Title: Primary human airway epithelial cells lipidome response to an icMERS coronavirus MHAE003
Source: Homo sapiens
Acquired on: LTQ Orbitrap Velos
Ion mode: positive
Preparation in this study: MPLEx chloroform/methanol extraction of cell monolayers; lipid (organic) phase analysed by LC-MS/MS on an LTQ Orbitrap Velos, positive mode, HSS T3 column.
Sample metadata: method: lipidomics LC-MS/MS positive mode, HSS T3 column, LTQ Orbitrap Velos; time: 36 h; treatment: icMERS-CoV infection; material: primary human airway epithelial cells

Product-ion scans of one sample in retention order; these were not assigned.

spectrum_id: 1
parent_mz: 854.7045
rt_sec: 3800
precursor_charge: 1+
peak_mz      abundance
184.0705     1677
670.0048     780
693.0715     382
713.8892     3030
794.8090     1277
795.9045     10000
796.9603     446
836.9382     2394
837.9093     512

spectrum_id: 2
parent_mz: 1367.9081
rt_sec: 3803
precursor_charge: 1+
peak_mz      abundance
433.3268     4360
519.6050     3843
548.8594     3350
780.9340     4597
793.7042     3308
822.9617     4500
866.2208     2556
946.5410     4368
1036.0259    2842
1077.1990    10000
1089.0070    4080
1165.2758    4304
1227.3304    6724
1242.4590    3298
1254.3883    3635
1270.6710    3206
1278.2412    3179
1279.1588    2576
1307.3611    4272
1332.4724    4626
1336.0526    2656
1350.9438    7793

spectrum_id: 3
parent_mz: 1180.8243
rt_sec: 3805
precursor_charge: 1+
peak_mz      abundance
542.6513     1530
568.8073     2585
577.7700     4272
580.6423     1332
603.9537     3213
614.7822     1731
628.7985     1342
677.0540     4207
695.1024     3394
795.9369     3232
839.0924     2202
909.8395     1975
1019.2849    2236
1040.2124    1687
1044.3785    4800
1050.9272    1985
1100.7711    5605
1122.2924    1367
1125.3121    2976
1147.5876    3289
1151.2933    2074
1163.3828    10000

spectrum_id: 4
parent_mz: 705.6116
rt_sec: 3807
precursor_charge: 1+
peak_mz      abundance
184.1033     5029
339.4059     414
366.4390     920
469.7469     439
555.7748     396
564.8640     1852
575.7667     355
579.6051     676
607.8372     391
645.6869     1231
646.6711     502
647.8420     878
649.7615     1653
660.0903     509
669.7562     1765
670.8813     666
673.9249     354
674.9334     357
686.9524     4812
687.8813     10000
688.8272     1080
689.8875     396

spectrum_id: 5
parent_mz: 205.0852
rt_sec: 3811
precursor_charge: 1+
peak_mz      abundance
95.0343      506
96.9968      1957
135.9647     1678
144.1323     1561
148.1762     2239
149.9033     531
158.8666     621
161.1617     3176
163.1612     10000
164.1525     3015

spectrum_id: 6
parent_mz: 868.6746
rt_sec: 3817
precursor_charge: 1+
peak_mz      abundance
184.1461     10000
208.1272     439
498.7668     325
661.8340     963
683.8636     6387
770.8584     367
781.7435     675
808.9335     1063
809.8556     863
850.4779     406
851.1172     577

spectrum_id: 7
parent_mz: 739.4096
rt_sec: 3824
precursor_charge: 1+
peak_mz      abundance
340.1659     3833
366.4274     315
439.6636     327
605.8116     304
606.8831     861
608.9438     1016
614.9341     1022
615.8752     468
618.8705     742
619.8369     1061
640.9530     900
641.9042     528
676.9800     500
679.8263     339
681.9873     450
683.1982     483
683.8816     804
720.9333     2375
721.9597     4280
722.6057     10000

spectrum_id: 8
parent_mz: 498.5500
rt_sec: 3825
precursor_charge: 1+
peak_mz      abundance
212.2370     301
213.2406     226
240.2686     3293
241.2718     3581
242.2751     314
244.2635     424
245.2667     398
255.2876     234
268.2999     4701
269.3032     6078
270.3064     639
272.2947     546
273.2981     672
296.3310     2675
297.3344     4316
298.3378     498
300.3257     299
301.3291     447
325.3661     333
479.5381     4465
480.5411     1208
498.5512     10000

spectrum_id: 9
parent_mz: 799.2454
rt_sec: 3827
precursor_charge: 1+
peak_mz      abundance
184.1099     10000
480.4912     424
532.7384     344
547.4464     309
616.8048     301
658.9373     8481
659.8121     3621
740.8728     1145
741.8597     521
782.0150     3665
783.0162     1703

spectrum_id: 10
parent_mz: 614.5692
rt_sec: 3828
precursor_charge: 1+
peak_mz      abundance
118.1223     643
264.2686     373
292.2985     759
496.5442     2018
497.5475     10000
551.5930     1181

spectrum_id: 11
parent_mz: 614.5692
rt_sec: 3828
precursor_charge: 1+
peak_mz      abundance
483.7384     442
496.8580     3047
497.7783     10000
550.8434     350
551.8849     2625
558.7397     338
579.8440     3198
596.0035     586
597.0447     704
597.7433     1257

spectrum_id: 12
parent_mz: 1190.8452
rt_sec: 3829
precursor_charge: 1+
peak_mz      abundance
338.2524     1727
615.9811     1467
630.0817     2056
630.8738     2044
674.9612     2364
684.9626     1838
686.0421     5746
686.9391     4033
688.9570     1307
702.9130     2827
703.9535     5654
705.0021     10000
832.7941     1193
878.9667     1289
908.0945     1305
908.9628     1414
938.7184     2170
1029.1786    3568
1065.0811    1454
1119.6508    2038
1138.9807    1447
1173.3857    7518

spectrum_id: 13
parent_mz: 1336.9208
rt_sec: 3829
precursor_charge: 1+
peak_mz      abundance
359.1071     3325
444.1273     3329
460.8608     4722
579.5847     3556
722.5530     5109
726.9410     5012
731.9467     3733
758.8878     4111
804.0137     4630
820.9457     6066
822.1809     2786
841.6066     8415
881.7037     4650
939.3314     6163
982.3958     2464
1081.0189    3693
1112.0056    2874
1163.1252    7514
1223.0458    4107
1292.4224    2951
1311.7450    2397
1319.1327    10000

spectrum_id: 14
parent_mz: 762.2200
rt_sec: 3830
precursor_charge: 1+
peak_mz      abundance
149.0443     2155
151.0412     864
167.0549     833
184.0728     10000
185.0764     1302
221.0838     997
225.0422     953
281.0499     997
282.0508     795
283.0476     1255
299.0611     1827
300.0614     1288
301.0580     2103
302.0582     712
343.0150     877
357.0668     1041
359.0296     765
360.0278     817
361.0245     1896
362.0256     788
417.0330     1268
418.0356     659

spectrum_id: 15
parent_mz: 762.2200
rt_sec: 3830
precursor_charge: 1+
peak_mz      abundance
184.1913     4702
281.2010     7139
282.1875     5537
283.2061     10000
284.1943     2476
285.1837     1594
341.2391     1028
342.2612     926
343.2435     1750
357.3093     1677
429.4174     1531
430.2819     2295
431.2779     5117
432.3054     4204
433.3314     3323
503.2872     1348
504.3586     3015
505.3340     9146
506.3268     7495
507.2973     9727
620.9463     3604
745.2518     1293

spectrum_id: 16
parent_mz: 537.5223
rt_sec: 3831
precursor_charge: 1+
peak_mz      abundance
141.1650     1370
155.1740     1337
169.2041     1216
282.2983     1239
298.2905     400
495.8793     349
501.8348     585
504.3490     2458
508.8490     1035
509.7688     1082
518.8002     2491
520.0862     10000
520.7774     473

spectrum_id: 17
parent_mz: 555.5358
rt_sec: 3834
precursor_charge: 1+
peak_mz      abundance
173.1648     1894
173.8445     308
495.8789     317
520.8804     306
536.9545     412
537.7705     10000
538.7746     1896

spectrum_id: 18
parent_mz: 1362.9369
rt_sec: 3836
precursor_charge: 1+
peak_mz      abundance
392.4203     2764
469.6954     5725
633.3428     2594
720.9706     3365
739.7643     3053
785.8909     3626
961.3544     6684
996.0978     5659
1028.3936    2533
1119.5890    2329
1144.3302    2748
1171.0225    2553
1195.6764    2934
1213.2612    2388
1239.6329    2198
1245.7632    10000
1254.8776    3172
1301.8057    3215
1318.8944    6658
1323.2957    2260
1345.5652    7328
1358.9197    4019

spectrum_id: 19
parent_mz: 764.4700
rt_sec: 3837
peak_mz      abundance
149.0444     6288
151.0410     4513
184.0724     5498
221.0835     3167
283.0472     5219
284.0482     2569
299.0618     3083
300.0605     3338
301.0582     10000
302.0599     4383
303.0565     4287
357.0660     3455
358.0655     2694
359.0650     3175
361.0249     5104
362.0272     3290
363.0229     4367
417.0336     3453
418.0323     2373
419.0312     4705
420.0331     2354
433.0824     2523

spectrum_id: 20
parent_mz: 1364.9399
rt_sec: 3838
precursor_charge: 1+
peak_mz      abundance
421.3524     2869
725.7227     2563
810.8643     2815
817.7856     4412
825.8114     3114
836.3937     2196
853.6206     3714
868.0646     3405
881.0850     1768
1023.3859    3656
1085.6544    2249
1145.0000    2299
1174.0691    3023
1187.2327    3103
1252.4297    2232
1267.5868    5225
1283.3099    2123
1290.5391    3347
1304.5652    3209
1317.0461    8021
1346.4208    7567
1347.4841    10000

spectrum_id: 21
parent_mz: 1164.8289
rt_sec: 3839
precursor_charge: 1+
peak_mz      abundance
323.7701     2615
438.3937     2252
548.5778     3374
550.5353     3013
562.6926     4631
590.6317     3679
648.8005     10000
659.4395     2803
676.7822     8208
677.9388     5059
678.9448     2220
682.6390     2700
745.6395     2231
815.1165     2793
839.5896     6997
883.7142     3821
895.0166     2908
921.6849     4575
975.0186     4895
985.2123     3030
1002.0439    5645
1003.1906    4548

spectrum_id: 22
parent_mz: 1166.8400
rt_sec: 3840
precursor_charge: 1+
peak_mz      abundance
377.0259     3170
493.9235     3009
543.6893     4666
555.7600     2703
556.5812     5456
566.5214     5150
583.0592     2889
586.2417     4132
591.5872     4191
605.5864     3434
610.4037     2728
679.7926     4321
720.7729     5203
725.6663     2843
746.0066     6135
842.1198     6129
843.0157     3084
922.8005     3103
966.1091     3167
1011.5566    2663
1026.4019    2807
1149.5129    10000

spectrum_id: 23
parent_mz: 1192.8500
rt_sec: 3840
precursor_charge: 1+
peak_mz      abundance
413.4731     1328
441.4518     2247
584.5214     2444
590.8032     2170
684.7033     1621
729.6943     1456
772.9984     2527
787.0107     2642
815.7043     1632
850.7955     1115
852.1807     1718
926.9178     2334
958.2794     1765
980.0750     1752
994.9813     5684
1043.2965    2107
1104.9418    8184
1134.4498    3669
1135.4214    1132
1158.6272    1228
1175.2051    10000
1176.5133    1626

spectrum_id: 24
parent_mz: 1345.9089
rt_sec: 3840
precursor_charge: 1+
peak_mz      abundance
490.6555     3934
560.1913     2996
670.6346     3193
712.4048     3121
719.4674     4535
743.8418     3416
769.3630     2834
790.9369     2525
825.6965     5340
849.5497     3491
852.1136     3360
947.3588     2358
958.7145     2507
1059.1029    2799
1172.7532    3937
1175.5526    2620
1223.5790    4786
1233.2162    5148
1240.6587    2382
1286.1887    2397
1314.4978    2499
1328.3656    10000

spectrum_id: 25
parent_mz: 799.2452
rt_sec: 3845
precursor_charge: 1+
peak_mz      abundance
184.1356     8604
185.1824     1142
503.6068     644
599.8715     480
614.9149     719
615.8955     2498
616.9200     2273
617.9323     1484
618.9337     3203
620.8287     662
631.0996     512
657.8346     2089
658.8450     3589
739.1342     1709
739.9147     10000
740.8713     4255
741.8403     513
755.9679     695
767.9062     638
780.9740     3071
781.9535     3000
782.9071     781

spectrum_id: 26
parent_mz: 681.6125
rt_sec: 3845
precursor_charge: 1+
peak_mz      abundance
646.8735     638
663.9101     4827
664.8661     10000

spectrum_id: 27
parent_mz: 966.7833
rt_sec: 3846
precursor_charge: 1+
peak_mz      abundance
283.1340     1043
308.3841     10000
309.1650     654
406.4869     635
468.7176     699
469.7536     840
494.6676     885
497.7244     1359
498.7686     773
561.7963     648
577.7610     618
587.8016     972
596.9570     976
628.7388     739
684.8335     1729
855.0406     591
907.0388     1984
908.9775     1196
931.4229     605
948.1907     1324
949.0839     3687
950.0074     1721

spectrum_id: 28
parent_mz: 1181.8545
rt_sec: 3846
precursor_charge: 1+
peak_mz      abundance
472.4779     2289
473.2366     1851
505.6971     1947
568.5715     2568
578.4858     2539
582.5898     2529
598.7948     3235
599.8438     1854
649.8260     1769
650.8895     3977
742.6514     1931
743.3820     4021
824.2366     2196
909.9951     2279
943.2903     3147
994.2400     4536
996.9834     2096
1052.2161    4673
1060.0463    2217
1151.4226    3406
1165.5502    10000
1166.3392    2747

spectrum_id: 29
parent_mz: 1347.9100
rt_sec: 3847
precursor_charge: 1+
peak_mz      abundance
574.5692     4695
673.7856     5303
734.7439     4840
742.7490     4567
743.5970     7441
787.7174     5679
789.8401     7887
938.8237     6345
995.1527     4026
1010.2977    3620
1013.1147    7626
1025.2151    7636
1107.1716    6149
1145.2233    10000
1165.3724    4960
1179.7450    6485
1287.3889    3686
1290.7262    3866
1329.6775    6029
1330.6100    4817
1331.6294    3628
1346.4071    5258

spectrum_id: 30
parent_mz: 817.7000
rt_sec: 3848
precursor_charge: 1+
peak_mz      abundance
184.1912     10000
185.1734     2693
186.1352     974
632.8674     1180
799.9698     4282

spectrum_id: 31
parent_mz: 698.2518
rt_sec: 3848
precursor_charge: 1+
peak_mz      abundance
149.0444     6270
167.0550     2411
209.0109     491
221.0837     10000
225.0423     9365
227.0214     547
239.0941     6611
281.0503     3022
295.1022     3621
299.0609     5503
313.1127     745
355.0688     1095
359.0273     301
369.1207     1445

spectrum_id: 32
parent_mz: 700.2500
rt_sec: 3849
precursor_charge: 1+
peak_mz      abundance
149.0444     7090
150.0431     1075
151.0408     1121
167.0550     2527
221.0835     10000
222.0844     2035
223.0799     2881
225.0423     9067
226.0422     2009
227.0382     2590
239.0941     6328
240.0940     1718
241.0907     2094
281.0504     2185
283.0470     1355
295.1020     3044
296.1029     1398
297.0999     1938
299.0609     3765
300.0607     1627
301.0579     2313
369.1215     950

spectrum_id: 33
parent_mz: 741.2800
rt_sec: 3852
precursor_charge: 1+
peak_mz      abundance
184.1728     1258
467.6591     3591
579.7158     1306
599.7034     1480
600.6895     1373
608.8427     1325
609.9139     5733
616.8846     1324
664.9324     1190
677.9396     2098
679.1154     2702
681.7437     2880
682.7482     1882
683.8728     3190
694.8776     1298
696.8792     2515
705.0061     1168
708.8323     2515
711.8879     2256
722.9763     10000
723.9557     9970
724.8711     1335

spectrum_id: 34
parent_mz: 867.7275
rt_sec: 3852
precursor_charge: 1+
peak_mz      abundance
184.1302     10000
496.7186     2296
497.7104     3645
498.7449     640
682.8292     463
807.9821     1281
808.9673     1705
849.9828     5117

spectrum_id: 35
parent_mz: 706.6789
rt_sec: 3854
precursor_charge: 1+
peak_mz      abundance
184.2240     2609
185.1661     462
224.1864     438
469.7274     381
520.9679     799
561.7706     555
566.9463     395
580.6848     808
609.8271     666
629.9764     434
631.1152     597
632.0311     4958
634.0845     405
634.8525     637
648.2769     1312
649.7826     10000
651.8688     1372
662.7252     622
672.9288     725
689.0084     2209
689.9238     3449
691.1060     1160

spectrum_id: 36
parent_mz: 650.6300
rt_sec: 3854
peak_mz      abundance
339.3973     439
558.7610     381
576.8943     314
614.8676     379
632.8229     10000
633.7811     1820

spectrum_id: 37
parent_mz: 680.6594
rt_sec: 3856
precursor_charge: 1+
peak_mz      abundance
95.0852      363
97.1009      345
252.2682     451
264.2679     3762
265.2519     1404
282.2784     5796
300.2888     5767
318.2994     2271
363.3608     551
644.6316     2231
662.6421     10000

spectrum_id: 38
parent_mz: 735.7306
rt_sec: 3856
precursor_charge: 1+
peak_mz      abundance
184.1557     3042
185.1011     493
594.7930     686
630.8445     4785
648.8253     10000
652.8516     685
653.8562     691
716.8855     350
717.8701     1086
718.8716     609

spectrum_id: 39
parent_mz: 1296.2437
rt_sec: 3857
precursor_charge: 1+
peak_mz      abundance
391.3483     4237
441.1721     1904
539.9243     2898
595.5819     4109
620.7712     8528
624.5249     2716
687.6110     4396
801.0270     4477
882.1106     6955
970.2979     5466
1031.1016    5358
1032.2329    4517
1049.7899    2137
1088.4613    3452
1089.4164    5081
1114.7413    2638
1138.3898    4524
1192.7238    4963
1203.5038    2694
1237.1013    6907
1269.1686    10000
1278.2926    9710

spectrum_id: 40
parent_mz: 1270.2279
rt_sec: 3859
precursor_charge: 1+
peak_mz      abundance
306.8396     2306
310.3549     4561
580.6471     2325
613.0300     2471
642.4385     4534
657.6837     4233
683.4749     3025
712.3748     2441
774.9447     3374
889.9923     3154
906.2604     3647
940.0813     2076
953.2186     2157
1000.3392    3064
1043.1528    3767
1065.1387    3159
1116.9044    2693
1212.2480    4434
1238.2501    6206
1239.4207    3674
1252.2832    10000
1253.5758    3081

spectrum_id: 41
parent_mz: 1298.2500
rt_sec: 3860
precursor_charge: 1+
peak_mz      abundance
266.7738     1115
335.9990     1711
381.8519     1132
515.3032     1102
551.7821     2145
583.8150     1774
613.8269     1361
655.6401     1047
693.4314     1772
696.7964     1619
703.6132     1547
719.9639     1096
735.6326     3066
737.7253     8286
802.1194     3140
1010.3767    1730
1210.9865    1534
1238.3469    3892
1243.7181    1735
1254.6168    2881
1280.4969    10000
1281.5857    3110

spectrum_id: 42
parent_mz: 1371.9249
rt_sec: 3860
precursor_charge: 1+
peak_mz      abundance
521.7576     3267
549.7802     2922
550.9380     3462
576.5156     3901
712.7711     3110
812.0226     6465
822.7440     4688
823.7325     10000
824.6997     3604
850.8625     3860
853.0328     4360
1009.8215    6436
1078.8381    4170
1115.6064    4182
1177.8940    3643
1261.3188    3838
1268.9158    3208
1276.9342    3943
1312.4633    4067
1314.4098    3599
1336.3907    9390
1354.4371    8447

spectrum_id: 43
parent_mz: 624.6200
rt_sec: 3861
peak_mz      abundance
588.8766     853
605.8859     2375
606.9226     10000

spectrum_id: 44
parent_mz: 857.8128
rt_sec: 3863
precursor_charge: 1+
peak_mz      abundance
184.0724     9873
185.0501     1384
524.9896     545
560.7424     511
601.8730     776
658.9290     930
671.9002     1537
672.8970     2817
696.0226     937
714.7136     1024
716.0010     1083
716.9656     3723
756.8248     513
771.7589     802
796.2224     741
798.0458     1440
798.9471     2205
799.9470     1515
826.0565     1124
828.0160     833
840.0107     10000
840.8718     2314

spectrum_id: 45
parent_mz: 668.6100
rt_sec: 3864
peak_mz      abundance
106.9172     2263
131.0555     1842
146.8727     2039
196.0944     1917
204.7781     2061
218.7749     2345
264.2691     7113
283.2634     7319
311.2931     10000
312.2972     4996
324.3603     5202
369.3017     2943
423.3440     2372
524.5357     3956
538.5531     5210
552.5730     3307
612.4667     3128
632.6300     3742
650.6286     8815
668.6002     9361

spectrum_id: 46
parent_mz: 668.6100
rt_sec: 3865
peak_mz      abundance
549.7974     637
612.7896     303
631.8783     379
632.8708     633
633.8377     10000
634.8178     503
649.9760     1202
650.9320     3596
651.8610     5044

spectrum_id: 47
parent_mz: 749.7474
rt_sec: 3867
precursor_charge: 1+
peak_mz      abundance
184.0887     3817
185.2043     1278
336.2529     581
342.4069     647
365.4379     710
465.6859     860
493.6903     728
521.7014     814
564.7516     1178
607.8092     662
608.9034     2398
625.7863     1032
689.9297     1357
691.9200     1357
693.9324     1255
705.0658     607
707.8756     820
713.9194     761
714.9263     819
731.1281     1158
731.9911     10000
732.8253     2275

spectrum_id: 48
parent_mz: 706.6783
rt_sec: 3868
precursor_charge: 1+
peak_mz      abundance
101.0402     467
115.8421     542
125.0061     535
126.1657     537
127.0549     574
136.1487     502
143.1886     458
149.1658     544
184.0726     10000
186.1831     546
244.8198     516
258.0005     496
264.2678     1240
400.0465     544
403.8157     572
415.3304     554
643.2098     579
678.3948     641
688.7017     2444

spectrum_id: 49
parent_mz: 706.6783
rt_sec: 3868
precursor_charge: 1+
peak_mz      abundance
184.1916     2551
210.2500     439
341.6841     554
348.7881     349
437.8723     450
491.4103     493
555.6392     339
565.8077     383
580.5625     1367
581.1756     543
601.7363     349
612.2050     396
619.0719     503
630.9374     8315
643.9177     367
648.7860     9453
649.8966     441
670.8760     479
685.4247     492
688.1266     1067
689.0291     10000
689.9670     1611

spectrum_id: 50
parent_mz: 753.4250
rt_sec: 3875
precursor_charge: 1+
peak_mz      abundance
340.1887     3486
362.1337     450
380.1788     1082
622.9702     359
641.6832     506
697.7915     4299
709.8506     334
734.4844     458
735.3174     872
736.4541     10000

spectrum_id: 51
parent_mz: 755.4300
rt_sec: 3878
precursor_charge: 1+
peak_mz      abundance
181.1969     523
340.1699     2659
341.2141     1143
342.1987     2020
364.4201     705
365.4459     313
394.7798     323
481.5743     561
546.2291     451
571.6776     437
667.9143     327
695.4666     390
697.9365     330
698.8711     856
699.7329     447
736.6930     1670
737.9585     4106
738.7504     10000

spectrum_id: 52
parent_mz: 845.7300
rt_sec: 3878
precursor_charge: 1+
peak_mz      abundance
184.1337     10000
185.0711     3247
186.0307     777
660.8890     1748
827.3489     449
828.1312     1530

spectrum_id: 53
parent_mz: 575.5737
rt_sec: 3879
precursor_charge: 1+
peak_mz      abundance
225.2416     1069
239.2862     1040
253.2859     907
267.3092     1219
281.3287     1675
295.3491     1252
309.3618     1680
323.3665     2063
351.4232     1982
393.4848     1664
407.4823     1743
463.5462     1027
477.6642     1018
491.6712     1227
501.6868     637
505.6638     994
517.6126     1263
519.6831     1281
529.7556     851
539.8151     912
556.7819     748
557.7733     10000

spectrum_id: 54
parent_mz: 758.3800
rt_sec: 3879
peak_mz      abundance
184.1476     9108
281.1258     1586
341.2039     325
364.3914     10000
365.4510     844
390.4379     1377
391.4241     411
392.4452     4344
393.4819     337
429.2272     1210
503.3929     1660
617.7325     748
640.9513     602
698.7356     419
699.8342     453
739.9771     2565
740.8923     4664

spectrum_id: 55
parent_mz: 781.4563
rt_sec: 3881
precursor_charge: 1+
peak_mz      abundance
90.9603      367
95.0851      391
109.0995     313
120.9654     463
146.9813     9087
164.0076     344
184.0728     540
277.2697     317
292.2994     610
312.8661     335
392.3230     493
543.5388     363
634.6469     1517
635.6434     459
656.6294     10000
657.6334     5581
752.8102     334

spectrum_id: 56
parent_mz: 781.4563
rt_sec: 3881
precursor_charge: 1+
peak_mz      abundance
390.4385     1323
656.8248     10000
657.8351     6025
721.6486     1105
722.7358     596
737.6971     837
762.9431     404
763.8528     609

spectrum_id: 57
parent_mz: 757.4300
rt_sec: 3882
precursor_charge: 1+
peak_mz      abundance
184.2122     2407
340.2079     993
342.2626     1874
343.2781     810
344.2796     1210
366.4473     547
382.6755     2617
418.3925     528
419.5114     615
586.0281     538
597.7747     529
616.8926     1068
625.8901     1240
697.0856     1129
697.7844     2964
698.9036     1284
713.8992     645
722.1353     735
738.2643     597
739.0138     2673
740.0126     10000
740.6782     9946

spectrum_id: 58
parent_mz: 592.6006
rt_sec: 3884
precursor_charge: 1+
peak_mz      abundance
95.0854      1049
97.1009      852
109.1011     750
111.1167     496
121.1003     287
123.1168     866
137.1326     421
151.1478     380
237.2193     551
265.2523     1332
267.2682     412
284.3329     322
293.2841     494
295.2986     466
534.3548     590
562.5905     328
564.6061     9282
574.5939     2070
592.5949     10000

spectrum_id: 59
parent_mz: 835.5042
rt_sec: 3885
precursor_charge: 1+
peak_mz      abundance
146.9816     1111
184.0726     1420
252.2676     920
264.2679     9360
265.2715     2825
266.2856     374
278.2841     1198
279.2872     381
280.2993     1283
281.3011     412
282.2779     861
283.2787     458
292.2992     10000
293.3022     4048
310.3102     1324
311.3116     459
652.5982     5767
656.6671     389
657.6721     584
673.6705     361
748.4910     974
776.5914     2090

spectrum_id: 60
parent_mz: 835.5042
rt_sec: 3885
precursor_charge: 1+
peak_mz      abundance
184.1767     335
642.9401     318
644.0089     526
650.8909     307
652.9039     564
654.8808     10000
655.8954     8193
656.9806     1930
657.9740     1105
672.9353     2593
673.9352     2035
748.0201     319
748.7686     881
775.8735     444
776.8728     7290
792.1215     352
792.9979     434
817.0414     687
818.0197     662
